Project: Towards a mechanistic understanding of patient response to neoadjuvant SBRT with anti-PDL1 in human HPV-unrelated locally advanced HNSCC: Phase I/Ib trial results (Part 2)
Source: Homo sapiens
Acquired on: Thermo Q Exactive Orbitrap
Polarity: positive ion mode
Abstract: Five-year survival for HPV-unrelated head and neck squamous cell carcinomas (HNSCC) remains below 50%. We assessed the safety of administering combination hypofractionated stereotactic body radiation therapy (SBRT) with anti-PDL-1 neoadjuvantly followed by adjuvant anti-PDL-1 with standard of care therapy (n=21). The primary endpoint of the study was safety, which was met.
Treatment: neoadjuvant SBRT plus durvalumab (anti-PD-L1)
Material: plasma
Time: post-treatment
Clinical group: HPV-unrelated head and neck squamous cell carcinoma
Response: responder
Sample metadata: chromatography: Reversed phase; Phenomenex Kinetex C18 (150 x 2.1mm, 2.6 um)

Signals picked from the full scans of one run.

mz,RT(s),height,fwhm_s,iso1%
371.019,101,3.7e4,10,-
118.123,101,3.4e4,2,-
155.990,101,2.6e4,8,-
157.086,101,2.6e4,2,-
236.956,102,2.9e4,5,-
203.994,102,2.3e4,6,-
122.096,102,3.8e5,1,-
290.159,102,1.5e5,1,-
129.102,102,9.6e4,2,-
247.166,102,9.5e4,1,-
208.133,102,6.8e4,2,-
201.972,102,2.1e4,2,-
128.951,102,3.1e5,10,-
111.984,102,1.4e5,50,-
151.096,102,1.4e5,11,-
160.096,102,5.5e4,4,-
166.097,102,3.6e4,1,-
78.999,102,2.3e4,2,-
195.123,103,3.0e5,2,-
220.118,103,1.8e5,2,-
117.959,103,1.8e5,50,-
165.112,103,8.2e4,2,-
240.180,103,3.2e4,2,-
521.901,103,3.1e4,2,-
173.117,103,2.3e4,9,-
153.139,103,3.5e5,3,-
189.980,103,2.0e5,2,-
243.099,103,1.2e5,2,-
191.978,103,9.7e4,1,-
192.138,103,8.8e4,1,-
79.498,103,4.9e4,15,-
120.081,103,4.6e4,3,-
115.964,103,4.5e5,51,-
145.979,103,2.1e5,3,-
125.107,103,2.1e5,2,-
143.118,103,1.5e5,1,-
226.012,103,1.4e5,10,-
147.977,103,1.0e5,1,-
148.953,103,6.5e4,1,-
149.988,103,4.3e4,6,-
171.149,104,3.8e5,73,-
276.180,104,3.6e5,1,-
818.866,104,3.6e5,1,-
178.134,104,3.3e5,1,-
256.175,104,3.2e5,1,-
159.092,104,3.2e5,1,-
150.128,104,2.8e5,2,-
100.112,104,2.8e5,1,-
144.081,104,2.8e5,2,-
201.008,104,2.7e5,6,-
141.994,104,2.4e5,10,-
169.977,104,2.0e5,9,-
132.081,104,2.0e5,1,-
180.159,104,1.8e5,3,-
234.115,104,1.2e5,1,-
150.996,104,1.1e5,4,-
152.995,104,1.0e5,9,-
143.981,104,1.0e5,9,-
138.995,104,9.7e4,3,-
130.065,104,9.3e4,2,-
165.983,104,8.5e4,6,-
160.984,104,7.1e4,3,-
112.967,104,6.9e4,6,-
182.962,104,6.8e4,8,-
224.128,104,6.3e4,3,-
138.091,104,6.1e4,2,-
125.096,104,4.6e4,3,-
94.065,104,3.9e4,10,-
347.012,104,3.8e4,9,-
354.285,104,3.7e4,51,-
155.070,104,3.7e4,13,-
246.006,104,2.9e5,2,-
215.983,104,2.1e5,5,-
283.014,104,1.8e5,2,-
107.070,104,1.8e5,67,-
89.060,104,1.6e5,12,-
287.008,104,1.6e5,1,-
231.120,104,1.5e5,1,-
88.112,104,1.5e5,10,-
218.978,104,1.5e5,3,-
324.217,104,1.5e5,5,-
176.953,104,1.3e5,6,-
195.113,104,1.3e5,1,-
98.013,104,1.2e5,8,-
203.091,104,1.2e5,2,-
301.140,104,1.1e5,2,-
259.013,104,1.0e5,1,-
112.076,104,1.0e5,1,-
69.045,104,9.8e4,6,-
98.961,104,8.4e4,10,-
136.112,104,7.2e4,4,-
281.113,104,6.3e4,1,-
133.086,104,5.8e4,1,-
99.014,104,4.9e4,7,-
116.524,104,4.6e4,2,-
782.816,104,4.5e4,1,-
85.087,104,3.2e4,4,-
286.035,104,4.2e5,2,-
533.937,104,4.0e5,1,-
192.105,104,3.5e5,1,-
327.201,104,2.9e5,1,-
295.128,104,2.9e5,1,-
341.066,104,2.7e5,2,-
314.180,104,2.5e5,1,-
81.053,104,2.4e5,18,-
287.033,104,2.3e5,2,-
151.075,104,2.3e5,1,-
134.060,104,1.7e5,2,-
197.128,104,1.5e5,2,-
178.991,104,1.4e5,10,-
217.107,104,1.4e5,60,-
112.519,104,1.3e5,9,-
91.504,104,1.2e5,4,-
115.075,104,1.1e5,3,-
167.107,104,1.1e5,2,-
400.139,104,1.1e5,2,-
217.979,104,1.0e5,4,-
213.983,104,1.0e5,5,-
181.988,104,9.9e4,10,-
589.792,104,9.3e4,2,-
155.107,104,9.0e4,2,-
165.031,104,8.8e4,60,-
95.085,104,8.0e4,3,-
122.547,104,7.3e4,2,-
234.133,104,7.2e4,2,-
228.007,104,7.1e4,5,-
158.992,104,6.5e4,9,-
124.956,104,6.2e4,3,-
132.035,104,6.0e4,2,-
81.070,104,5.8e4,21,-
276.126,104,5.5e4,3,-
102.066,104,4.7e4,4,-
127.075,104,4.4e4,7,-
125.529,104,4.3e4,6,-
83.085,104,4.1e4,18,-
211.057,105,4.3e5,2,-
253.164,105,4.2e5,1,-
358.207,105,3.0e5,2,-
227.175,105,3.0e5,2,-
248.131,105,1.6e5,1,-
328.160,105,1.1e5,1,-
143.107,105,8.5e4,2,-
109.022,105,8.2e4,3,-
395.074,105,6.5e4,2,-
200.018,105,4.3e4,3,-
402.233,105,3.1e5,2,-
372.186,105,2.3e5,2,-
179.128,105,1.7e5,1,-
140.107,105,1.2e5,1,-
199.096,105,8.2e4,1,-
486.864,105,4.4e5,2,-
130.159,105,4.1e5,2,-
377.063,105,3.3e5,3,-
446.259,105,2.5e5,1,-
283.085,105,2.3e5,2,-
416.212,105,1.8e5,1,-
183.010,105,1.7e5,4,-
242.034,105,1.5e5,4,-
196.017,105,1.2e5,4,-
183.020,105,1.1e5,5,-
213.112,105,9.7e4,2,-
137.096,105,9.2e4,3,-
153.091,105,9.0e4,4,-
158.027,106,2.1e5,1,-
190.089,106,1.2e5,2,-
176.143,106,9.9e4,1,-
387.108,106,3.0e5,3,-
85.078,106,1.8e5,5,-
91.054,106,1.5e5,1,-
328.232,106,4.1e5,2,-
123.080,106,2.8e5,4,-
431.188,107,3.6e5,1,-
372.259,107,3.5e5,1,-
141.091,107,2.8e5,2,-
304.048,107,2.8e5,2,-
171.138,107,2.3e5,2,-
299.045,107,1.3e5,1,-
239.059,107,1.1e5,2,-
141.048,107,3.4e5,3,-
593.332,107,3.1e5,1,-
715.056,107,2.9e5,2,-
716.055,107,2.4e5,2,-
300.052,107,2.1e5,1,-
250.165,107,1.5e5,3,-
959.661,107,1.2e5,2,-
124.021,107,4.5e5,3,-
267.054,107,4.5e5,3,-
178.043,107,4.0e5,3,-
180.065,107,3.7e5,2,-
252.043,107,3.7e5,3,-
151.032,107,3.5e5,3,-
119.060,107,3.2e5,3,-
118.065,107,2.9e5,2,-
206.038,107,2.9e5,3,-
152.016,107,2.7e5,3,-
185.165,107,2.4e5,2,-
180.059,107,1.9e5,2,-
510.957,107,1.7e5,4,-
210.033,107,1.5e5,2,-
197.037,107,1.4e5,3,-
